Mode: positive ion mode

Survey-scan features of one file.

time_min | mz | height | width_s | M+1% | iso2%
14.42 | 391.289 | 1.8e1 | 10 | - | -
14.42 | 659.501 | 1.5e1 | 16 | - | -
14.42 | 927.243 | 1.2e1 | 7 | - | -
14.42 | 392.278 | 1.0e1 | 7 | - | -
14.42 | 102.509 | 7.1e0 | 9 | - | -
14.42 | 370.191 | 6.1e0 | 8 | - | -
14.44 | 361.224 | 9.1e0 | 5 | - | -
14.44 | 429.382 | 6.1e0 | 7 | - | -
14.45 | 746.545 | 1.3e1 | 6 | - | -
14.45 | 716.183 | 6.1e0 | 8 | - | -
14.47 | 245.883 | 2.1e1 | 8 | - | -
14.47 | 297.074 | 1.6e1 | 4 | - | -
14.47 | 205.088 | 4.1e0 | 7 | - | -
14.49 | 149.022 | 1.1e1 | 30 | - | -
14.49 | 438.370 | 9.1e0 | 7 | - | -
14.49 | 106.909 | 5.1e0 | 8 | - | -
14.50 | 137.963 | 8.1e0 | 15 | - | -
14.50 | 189.927 | 5.1e0 | 7 | - | -
14.50 | 156.989 | 4.6e0 | 9 | - | -
14.52 | 482.404 | 2.1e1 | 9 | - | -
14.52 | 528.421 | 1.2e1 | 8 | - | -
14.52 | 527.431 | 1.0e1 | 13 | - | -
14.56 | 540.442 | 1.3e1 | 16 | - | -
14.56 | 236.163 | 5.1e0 | 10 | - | -
14.59 | 257.267 | 1.8e1 | 5 | - | -
14.59 | 144.979 | 1.0e1 | 7 | - | -
14.59 | 482.806 | 7.1e0 | 8 | - | -
14.61 | 170.095 | 1.0e1 | 7 | - | -
14.61 | 114.958 | 7.1e0 | 19 | - | -
14.62 | 139.990 | 1.9e1 | 14 | - | -
14.62 | 147.932 | 1.5e1 | 18 | - | -
14.62 | 102.095 | 1.1e1 | 4 | - | -
14.62 | 128.029 | 7.9e0 | 6 | - | -
14.64 | 313.909 | 1.0e1 | 7 | - | -
14.64 | 716.544 | 7.1e0 | 10 | - | -
14.64 | 512.401 | 4.1e0 | 8 | - | -
14.66 | 482.398 | 2.0e1 | 11 | - | -
14.66 | 183.967 | 9.1e0 | 6 | - | -
14.66 | 663.454 | 6.1e0 | 11 | - | -
14.66 | 424.365 | 6.1e0 | 8 | - | -
14.67 | 103.959 | 8.1e0 | 20 | - | -
14.69 | 338.341 | 1.5e1 | 18 | - | -
14.69 | 223.987 | 1.2e1 | 15 | - | -
14.69 | 171.145 | 9.1e0 | 6 | - | -
14.71 | 297.085 | 1.5e1 | 6 | - | -
14.71 | 246.890 | 7.1e0 | 6 | - | -
14.73 | 570.465 | 2.1e1 | 13 | - | -
14.73 | 298.081 | 4.1e0 | 6 | - | -
14.74 | 267.271 | 8.1e0 | 9 | - | -
14.76 | 241.881 | 1.5e1 | 19 | - | -
14.76 | 149.935 | 1.0e1 | 13 | - | -
14.78 | 526.423 | 1.7e1 | 13 | - | -
14.78 | 179.068 | 8.1e0 | 6 | - | -
14.79 | 658.517 | 2.1e1 | 8 | - | -
14.79 | 482.403 | 1.3e1 | 5 | - | -
14.79 | 108.518 | 9.1e0 | 6 | - | -
14.79 | 128.032 | 6.1e0 | 6 | - | -
14.84 | 112.013 | 2.1e1 | 8 | - | -
14.86 | 484.393 | 1.3e1 | 4 | - | -
14.86 | 396.333 | 7.1e0 | 3 | - | -
14.88 | 284.910 | 8.1e0 | 6 | - | -
14.88 | 156.986 | 5.1e0 | 7 | - | -
14.90 | 527.428 | 8.1e0 | 14 | - | -
14.91 | 186.977 | 1.8e1 | 8 | - | -
14.91 | 241.886 | 1.4e1 | 9 | - | -
14.93 | 154.972 | 3.0e0 | 10 | - | -
14.95 | 927.254 | 8.1e0 | 7 | - | -
14.95 | 575.420 | 6.1e0 | 7 | - | -
14.96 | 702.534 | 1.8e1 | 9 | - | -
14.96 | 170.095 | 1.1e1 | 9 | - | -
14.96 | 392.279 | 6.1e0 | 22 | - | -
14.96 | 780.538 | 3.0e0 | 6 | - | -
14.98 | 584.463 | 6.1e0 | 9 | - | -
14.98 | 242.889 | 4.1e0 | 4 | - | -
15.00 | 139.989 | 1.6e1 | 7 | - | -
15.00 | 536.170 | 1.2e1 | 10 | - | -
15.00 | 111.519 | 1.2e1 | 15 | - | -
15.01 | 100.961 | 1.3e1 | 4 | - | -
15.01 | 102.508 | 1.2e1 | 24 | - | -
15.01 | 102.127 | 6.8e0 | 18 | - | -
15.03 | 170.100 | 1.7e1 | 9 | - | -
15.03 | 241.877 | 1.6e1 | 5 | - | -
15.03 | 297.080 | 1.3e1 | 24 | - | -
15.05 | 526.424 | 1.7e1 | 6 | - | -
15.05 | 142.992 | 1.1e1 | 13 | - | -
15.05 | 108.904 | 1.0e1 | 6 | - | -
15.05 | 571.465 | 7.2e0 | 7 | - | -
15.05 | 188.968 | 4.1e0 | 7 | - | -
15.07 | 438.368 | 1.2e1 | 7 | - | -
15.07 | 223.062 | 9.1e0 | 8 | - | -
15.07 | 112.965 | 9.1e0 | 14 | - | -
15.07 | 112.518 | 7.1e0 | 7 | - | -
15.08 | 147.936 | 2.0e1 | 14 | - | -
15.08 | 927.219 | 1.9e1 | 13 | - | -
15.08 | 482.829 | 1.2e1 | 8 | - | -
15.08 | 270.281 | 1.1e1 | 10 | - | -
15.08 | 179.066 | 7.1e0 | 7 | - | -
15.08 | 154.966 | 5.1e0 | 5 | - | -
15.08 | 228.187 | 5.1e0 | 10 | - | -
15.10 | 102.091 | 1.7e1 | 29 | - | -
15.10 | 496.414 | 1.0e1 | 8 | - | -
15.10 | 181.925 | 7.1e0 | 12 | - | -
15.12 | 244.884 | 1.4e1 | 10 | - | -
15.12 | 149.021 | 1.1e1 | 17 | - | -
15.12 | 440.359 | 1.1e1 | 10 | - | -
15.12 | 137.964 | 7.1e0 | 8 | - | -
15.12 | 595.157 | 5.1e0 | 7 | - | -
15.13 | 100.957 | 1.4e1 | 23 | - | -
15.13 | 410.342 | 7.1e0 | 17 | - | -
15.15 | 716.538 | 1.7e1 | 9 | - | -
15.15 | 615.488 | 1.3e1 | 10 | - | -
15.17 | 336.319 | 1.2e1 | 17 | - | -
15.17 | 100.448 | 4.1e0 | 6 | - | -
15.18 | 108.512 | 9.1e0 | 16 | - | -
15.18 | 170.986 | 6.1e0 | 15 | - | -
15.20 | 223.986 | 1.9e1 | 26 | - | -
15.20 | 715.184 | 1.7e1 | 14 | 41 | -
15.20 | 172.988 | 1.1e1 | 27 | - | -
15.20 | 286.904 | 1.0e1 | 11 | - | -
15.20 | 146.981 | 7.0e0 | 10 | - | -
15.22 | 440.353 | 1.0e1 | 8 | - | -
15.22 | 429.314 | 6.1e0 | 8 | - | -
15.24 | 702.531 | 2.0e1 | 10 | - | -
15.24 | 572.440 | 6.1e0 | 9 | - | -
15.25 | 103.958 | 1.4e1 | 26 | - | -
15.25 | 628.489 | 1.4e1 | 10 | - | -
15.25 | 482.829 | 1.1e1 | 9 | - | -
15.25 | 929.252 | 6.1e0 | 9 | - | -
15.25 | 619.420 | 3.0e0 | 5 | - | -
15.27 | 135.971 | 1.5e1 | 14 | - | -
15.27 | 171.147 | 1.1e1 | 13 | - | -
15.27 | 314.903 | 9.1e0 | 12 | - | -
15.29 | 302.899 | 1.3e1 | 11 | - | -
15.30 | 399.291 | 6.9e0 | 10 | - | -
15.30 | 439.373 | 5.1e0 | 9 | - | -
15.30 | 223.069 | 4.1e0 | 7 | - | -
15.32 | 927.238 | 2.1e1 | 45 | - | -
15.32 | 659.511 | 1.0e1 | 5 | - | -
15.32 | 102.511 | 8.1e0 | 8 | - | -
15.34 | 106.904 | 1.1e1 | 8 | - | -
15.34 | 142.968 | 1.0e1 | 5 | - | -
15.34 | 171.153 | 9.1e0 | 14 | - | -
15.35 | 140.997 | 2.2e1 | 6 | - | -
15.35 | 571.458 | 1.3e1 | 13 | - | -
15.35 | 172.985 | 9.5e0 | 35 | - | -
15.35 | 246.876 | 8.1e0 | 9 | - | -
15.35 | 114.960 | 7.1e0 | 11 | - | -
15.37 | 392.293 | 8.1e0 | 9 | - | -
15.37 | 343.810 | 5.1e0 | 14 | - | -
15.37 | 105.950 | 3.0e0 | 8 | - | -
15.39 | 244.888 | 1.2e1 | 11 | - | -
15.39 | 286.909 | 9.1e0 | 14 | - | -
15.39 | 575.406 | 7.1e0 | 9 | - | -
15.39 | 257.263 | 4.4e0 | 8 | - | -
15.42 | 427.375 | 1.9e1 | 9 | - | -
15.42 | 140.995 | 1.9e1 | 27 | - | -
15.42 | 223.991 | 1.5e1 | 8 | - | -
15.44 | 144.982 | 1.6e1 | 14 | - | -
15.44 | 929.215 | 1.0e1 | 10 | - | -
15.44 | 707.492 | 1.0e1 | 20 | - | -
15.44 | 807.235 | 6.1e0 | 7 | - | -
15.46 | 139.982 | 2.0e1 | 5 | - | -
15.46 | 102.128 | 1.1e1 | 16 | - | -
15.46 | 100.154 | 5.1e0 | 10 | - | -
15.47 | 274.271 | 1.5e1 | 9 | - | -
15.47 | 158.958 | 8.1e0 | 9 | - | -
15.47 | 109.512 | 3.0e0 | 8 | - | -
15.49 | 619.436 | 8.1e0 | 6 | - | -
15.49 | 111.971 | 3.0e0 | 5 | - | -
15.51 | 427.381 | 1.5e1 | 14 | - | -
15.51 | 186.980 | 1.4e1 | 23 | - | -
15.51 | 746.550 | 1.2e1 | 13 | - | -
15.52 | 716.196 | 1.1e1 | 8 | - | -
15.52 | 187.927 | 6.0e0 | 5 | - | -
15.52 | 688.568 | 5.1e0 | 10 | - | -
15.52 | 124.960 | 4.7e0 | 6 | - | -
15.54 | 141.955 | 1.9e1 | 8 | - | -
15.56 | 147.935 | 1.9e1 | 5 | - | -
15.56 | 102.510 | 4.1e0 | 16 | - | -
15.58 | 537.155 | 2.0e1 | 15 | - | -
15.58 | 139.987 | 1.5e1 | 18 | - | -
15.58 | 483.822 | 9.1e0 | 7 | - | -
15.58 | 183.961 | 8.1e0 | 4 | - | -
15.58 | 146.982 | 7.9e0 | 7 | - | -
15.59 | 145.956 | 2.2e1 | 15 | - | -
15.59 | 482.401 | 1.8e1 | 24 | - | -
15.59 | 438.369 | 1.1e1 | 22 | - | -
15.61 | 171.147 | 1.6e1 | 22 | - | -
15.61 | 223.988 | 1.4e1 | 10 | - | -
15.61 | 284.911 | 1.4e1 | 11 | - | -
15.61 | 399.317 | 1.0e1 | 13 | - | -
15.61 | 142.992 | 7.1e0 | 10 | - | -
15.61 | 105.953 | 4.1e0 | 10 | - | -
15.63 | 101.967 | 1.6e1 | 10 | - | -
15.63 | 427.375 | 1.5e1 | 6 | - | -
15.63 | 195.117 | 5.1e0 | 8 | - | -
15.64 | 186.983 | 1.4e1 | 8 | - | -
15.64 | 928.252 | 1.2e1 | 11 | - | -
15.64 | 149.018 | 1.1e1 | 8 | - | -
15.64 | 429.389 | 1.1e1 | 10 | - | -
